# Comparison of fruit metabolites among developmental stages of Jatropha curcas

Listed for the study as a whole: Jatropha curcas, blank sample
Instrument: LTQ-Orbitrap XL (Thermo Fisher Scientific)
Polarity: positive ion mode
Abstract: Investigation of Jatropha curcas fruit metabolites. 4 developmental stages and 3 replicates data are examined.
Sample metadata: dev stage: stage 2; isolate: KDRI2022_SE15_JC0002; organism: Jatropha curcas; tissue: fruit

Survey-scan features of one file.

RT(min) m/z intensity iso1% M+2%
5.50 410.986 1.2e5 - -
5.50 962.635 1.1e5 - -
5.50 1130.462 1.1e5 69 -
5.50 420.910 1.1e5 - -
5.50 544.825 1.0e5 - -
5.50 913.570 9.9e4 77 -
5.50 796.710 8.4e4 - -
5.50 880.671 8.4e4 - -
5.50 712.748 8.1e4 - -
5.50 628.787 7.8e4 - -
5.50 752.683 7.8e4 - -
5.50 955.551 7.8e4 88 -
5.50 460.864 7.7e4 - -
5.50 964.633 7.6e4 - -
5.50 1030.527 6.8e4 - -
5.50 828.610 6.2e4 - -
5.53 962.539 5.6e5 33 97
5.53 753.635 3.6e5 59 -
5.53 294.844 3.4e5 - -
5.53 1048.499 3.3e5 22 31
5.53 837.596 2.9e5 66 -
5.53 1046.501 2.8e5 43 -
5.53 752.635 2.4e5 - -
5.53 462.766 2.2e5 - -
5.53 798.610 2.2e5 - -
5.53 882.573 2.1e5 - -
5.53 921.558 2.0e5 83 -
5.53 836.597 1.9e5 - -
5.53 966.535 1.9e5 - -
5.53 1132.461 1.6e5 - -
5.53 881.576 1.6e5 - -
5.53 669.673 1.5e5 64 -
5.53 318.938 1.3e5 - -
5.53 1005.519 1.2e5 95 -
5.53 920.559 1.1e5 - -
5.53 965.537 1.0e5 - -
5.53 122.929 1.0e5 - -
5.53 402.900 9.8e4 - -
5.53 486.861 8.6e4 - -
5.53 711.702 7.9e4 - -
5.53 838.098 7.4e4 70 -
5.53 754.136 6.8e4 - -
5.55 546.728 3.7e5 - -
5.55 714.650 2.3e5 - -
5.55 630.689 2.3e5 - -
5.55 380.062 1.8e5 - -
5.55 210.882 1.5e5 - -
5.55 126.921 1.3e5 - -
5.55 378.805 1.2e5 - -
5.55 707.859 1.2e5 - -
5.55 669.903 1.2e5 - -
5.55 168.930 9.3e4 - -
5.55 791.820 8.2e4 - -
5.55 796.117 8.1e4 - -
5.55 1004.520 7.6e4 - -
5.55 539.935 7.5e4 - -
5.55 1216.423 7.3e4 - -
5.55 157.063 6.9e4 - -
5.58 716.621 6.7e5 - -
5.58 800.583 4.6e5 - -
5.58 634.657 4.2e5 - -
5.58 550.696 4.2e5 - -
5.58 802.581 3.7e5 - -
5.58 970.504 2.3e5 - -
5.58 968.505 2.3e5 - -
5.58 418.018 2.1e5 - -
5.58 630.673 1.8e5 51 -
5.58 629.674 1.8e5 - -
5.58 924.541 1.4e5 - -
5.58 501.980 1.3e5 - -
5.58 713.638 1.2e5 - -
5.58 756.615 1.2e5 - -
5.58 715.636 1.1e5 - -
5.58 888.534 6.8e4 - -
5.61 382.773 6.6e5 - -
5.61 298.812 6.5e5 - -
5.61 189.160 6.1e5 - -
5.61 213.075 5.1e5 - -
5.61 176.894 4.8e5 - -
5.61 466.734 4.5e5 - -
5.61 246.181 4.3e5 - -
5.61 208.048 3.9e5 - -
5.61 342.106 2.9e5 - -
5.61 175.144 6.6e4 - -
5.63 123.594 5.1e5 - -
5.63 478.039 1.4e5 - -
5.66 312.827 5.0e5 - -
5.66 642.715 3.0e5 - -
5.66 448.760 2.0e5 - -
5.66 354.959 1.8e5 - -
5.66 508.781 1.7e5 - -
5.66 302.988 1.3e5 - -
5.66 143.574 8.8e4 - -
5.66 136.940 8.1e4 - -
5.66 248.933 7.5e4 - -
5.66 158.922 6.9e4 - -
5.66 829.393 6.6e4 - -
5.66 152.579 6.4e4 - -
5.66 156.077 6.2e4 - -
5.70 147.076 5.6e5 - -
